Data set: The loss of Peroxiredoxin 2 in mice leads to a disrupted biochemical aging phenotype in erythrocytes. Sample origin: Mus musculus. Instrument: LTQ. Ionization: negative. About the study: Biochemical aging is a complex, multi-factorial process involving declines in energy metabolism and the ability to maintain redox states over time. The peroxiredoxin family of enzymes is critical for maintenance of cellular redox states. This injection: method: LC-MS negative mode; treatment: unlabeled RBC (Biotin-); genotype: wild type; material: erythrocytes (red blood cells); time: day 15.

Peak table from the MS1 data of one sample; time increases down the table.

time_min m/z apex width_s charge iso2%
3.15 314.7 1.5e3 2 - -
3.15 365.0 1.0e3 11 - -
3.15 337.8 9.8e2 2 - -
3.15 594.7 9.7e2 3 - -
3.16 462.2 9.5e3 2 1 11
3.16 411.7 1.9e3 3 1 -
3.16 592.6 1.2e3 3 1 -
3.17 385.2 2.8e3 2 1 -
3.17 266.6 1.8e3 9 - -
3.17 192.1 1.6e3 8 - -
3.17 268.2 1.3e3 2 - -
3.17 533.4 1.1e3 4 - -
3.17 361.9 9.4e2 4 - -
3.17 373.3 9.1e2 4 - -
3.18 300.2 1.0e3 5 - -
3.19 315.1 1.7e3 2 - -
3.19 440.6 1.3e3 2 - -
3.20 364.2 2.2e3 17 - -
3.20 418.6 1.1e3 4 - -
3.22 462.2 8.1e3 2 - -
3.22 350.5 2.1e3 4 - -
3.22 314.4 1.4e3 9 - -
3.22 464.3 1.2e3 2 - -
3.22 308.4 1.2e3 5 - -
3.22 211.1 2.6e3 5 - -
3.23 490.9 9.2e2 3 - -
3.24 691.4 2.5e3 2 1 -
3.24 380.3 9.6e2 5 - -
3.24 524.2 9.3e2 6 - -
3.25 385.0 2.0e3 3 - -
3.25 286.6 1.5e3 19 - -
3.25 444.0 1.0e3 4 - -
3.26 470.2 2.3e3 2 1 -
3.26 418.1 1.9e3 6 - -
3.26 492.1 9.7e2 6 - -
3.26 204.2 9.5e2 7 - -
3.26 265.3 1.3e3 4 - -
3.26 539.8 1.1e3 4 - -
3.26 216.2 9.3e2 6 - -
3.27 197.0 4.7e3 3 - -
3.27 272.3 1.3e3 4 - -
3.27 290.8 1.2e3 5 - -
3.27 303.0 1.2e3 7 - -
3.27 387.6 1.0e3 2 - -
3.28 202.3 2.3e3 3 - -
3.28 194.2 1.8e3 5 - -
3.28 273.0 1.0e3 17 - -
3.28 331.6 1.0e3 11 - -
3.28 357.1 9.8e2 2 - -
3.29 440.3 1.5e3 7 1 -
3.29 156.2 1.5e3 11 - -
3.29 260.6 1.2e3 6 - -
3.29 458.4 1.1e3 4 - -
3.29 536.9 1.1e3 2 - -
3.29 120.4 3.6e3 24 - -
3.29 206.2 1.3e3 11 - -
3.30 240.1 3.4e3 2 - -
3.30 502.5 1.8e3 2 - -
3.30 456.5 1.4e3 5 - -
3.30 345.0 1.2e3 3 - -
3.30 480.0 1.0e3 6 - -
3.31 373.2 2.8e3 4 1 -
3.31 526.1 2.1e3 5 1 -
3.31 217.1 1.6e3 9 - -
3.31 410.2 1.0e3 2 - -
3.31 326.4 1.0e3 7 - -
3.31 446.7 1.0e3 6 - -
3.31 496.3 9.8e2 5 - -
3.32 416.7 1.2e3 7 - -
3.32 492.7 9.4e2 4 - -
3.32 735.4 1.4e3 2 1 -
3.32 472.4 1.1e3 6 - -
3.32 360.9 1.1e3 5 - -
3.33 272.7 1.3e3 9 - -
3.33 418.9 1.2e3 7 - -
3.34 372.8 1.7e3 19 - -
3.34 394.8 1.2e3 5 - -
3.34 258.5 1.0e3 7 - -
3.34 309.0 1.0e3 7 - -
3.34 399.9 9.5e2 3 - -
3.34 483.0 9.2e2 3 - -
3.35 226.2 1.1e3 16 - -
3.35 329.4 1.9e3 11 - -
3.35 298.3 1.0e3 13 - -
3.36 208.1 4.7e3 3 - -
3.36 330.6 3.1e3 8 - -
3.36 312.8 2.3e3 4 - -
3.37 331.1 2.1e3 6 - -
3.37 250.2 1.3e3 4 - -
3.37 506.4 1.0e3 3 - -
3.38 252.1 7.1e3 3 - -
3.38 314.9 1.2e3 5 - -
3.38 444.8 1.1e3 4 - -
3.38 396.6 1.0e3 4 - -
3.39 303.5 9.5e2 7 - -
3.39 142.3 4.6e3 2 - -
3.39 295.2 1.3e3 7 - -
3.39 328.0 1.3e3 5 - -
3.40 418.5 1.5e3 4 - -
3.41 328.6 2.2e3 14 - -
3.41 314.2 1.3e3 2 - -
3.41 289.0 1.3e3 3 - -
3.41 462.4 1.0e3 11 - -
3.41 396.0 1.0e3 5 - -
3.41 339.3 9.2e2 4 - -
3.42 313.3 3.3e3 2 - -
3.42 223.1 1.4e3 11 - -
3.42 460.5 1.1e3 3 - -
3.42 338.5 1.0e3 6 - -
3.43 315.3 1.2e3 3 - -
3.43 470.2 1.2e3 5 - -
3.43 397.6 9.3e2 6 - -
3.44 418.2 2.0e3 8 - -
3.44 240.2 1.3e3 7 - -
3.44 417.0 1.2e3 5 - -
3.44 302.8 1.1e3 2 - -
3.44 351.0 1.1e3 3 - -
3.45 432.1 5.7e3 2 1 21
3.45 432.9 2.0e3 3 - -
3.45 224.2 1.3e3 3 - -
3.45 450.6 1.1e3 2 - -
3.45 350.2 1.1e3 6 - -
3.45 291.2 1.0e3 5 - -
3.45 525.8 1.2e3 3 - -
3.45 392.4 1.2e3 3 - -
3.45 480.7 1.1e3 2 - -
3.45 363.1 9.4e2 8 - -
3.45 365.7 9.2e2 5 - -
3.45 466.6 9.1e2 6 1 -
3.46 325.5 1.2e3 2 - -
3.47 144.3 3.5e3 4 - -
3.47 367.4 1.2e3 2 - -
3.47 412.7 1.1e3 10 - -
3.48 415.0 9.9e2 4 - -
3.48 434.9 9.6e2 4 - -
3.49 154.2 2.5e3 3 - -
3.49 286.4 1.9e3 2 - -
3.49 192.1 1.2e3 3 - -
3.49 484.5 9.4e2 3 - -
3.49 164.1 1.0e4 3 - -
3.49 242.3 2.2e3 4 - -
3.49 246.8 1.5e3 4 - -
3.49 384.6 1.1e3 5 - -
3.49 110.3 9.9e2 7 - -
3.49 387.0 9.9e2 7 - -
3.50 149.1 1.1e4 3 - -
3.50 328.7 2.9e3 6 - -
3.50 373.5 1.4e3 9 - -
3.50 365.1 1.2e3 6 - -
3.52 412.4 1.2e3 5 - -
3.52 303.4 1.1e3 4 - -
3.52 431.1 9.7e2 6 - -
3.52 315.0 1.7e3 4 - -
3.52 418.5 1.6e3 3 - -
3.52 442.7 1.4e3 11 - -
3.52 492.2 1.4e3 3 - -
3.52 302.9 1.1e3 3 - -
3.52 294.2 9.6e2 5 - -
3.53 144.3 8.6e3 3 - -
3.53 266.4 1.8e3 5 - -
3.53 286.9 1.5e3 4 - -
3.53 259.1 1.1e3 17 - -
3.54 313.1 5.1e3 2 - -
3.54 195.0 3.0e3 43 - -
3.54 417.1 1.8e3 3 - -
3.54 310.8 1.1e3 5 - -
3.54 403.6 9.4e2 6 - -
3.55 272.6 1.6e3 6 - -
3.55 461.9 1.2e3 4 - -
3.55 406.4 9.8e2 5 - -
3.55 238.2 9.4e2 2 - -
3.55 228.2 4.1e3 5 - -
3.55 350.5 2.4e3 4 - -
3.55 413.4 1.1e3 6 - -
3.55 455.6 9.3e2 7 - -
3.55 428.3 9.2e2 4 - -
3.56 286.6 1.7e3 6 - -
3.56 311.3 1.4e3 10 - -
3.56 444.4 1.0e3 6 - -
3.56 500.6 9.7e2 10 - -
3.57 202.2 2.1e3 3 - -
3.57 434.4 1.3e3 9 - -
3.57 441.2 1.1e3 3 - -
3.57 490.4 9.9e2 3 - -
3.57 290.3 9.1e2 5 - -
3.58 456.2 1.5e3 8 - -
3.58 476.0 1.5e3 2 1 -
3.58 258.4 1.2e3 7 - -
3.58 525.0 1.0e3 2 - -
3.58 412.0 9.1e2 3 - -
3.58 293.2 1.2e3 2 - -
3.58 454.4 1.0e3 2 - -
3.58 373.0 9.6e2 6 - -
3.59 372.3 1.5e3 3 - -
3.59 436.7 1.2e3 4 - -
3.59 435.6 1.1e3 2 - -
3.59 308.7 1.1e3 5 - -
3.59 366.4 9.9e2 7 - -
3.59 338.3 9.9e2 7 - -
3.60 156.4 1.7e3 2 - -
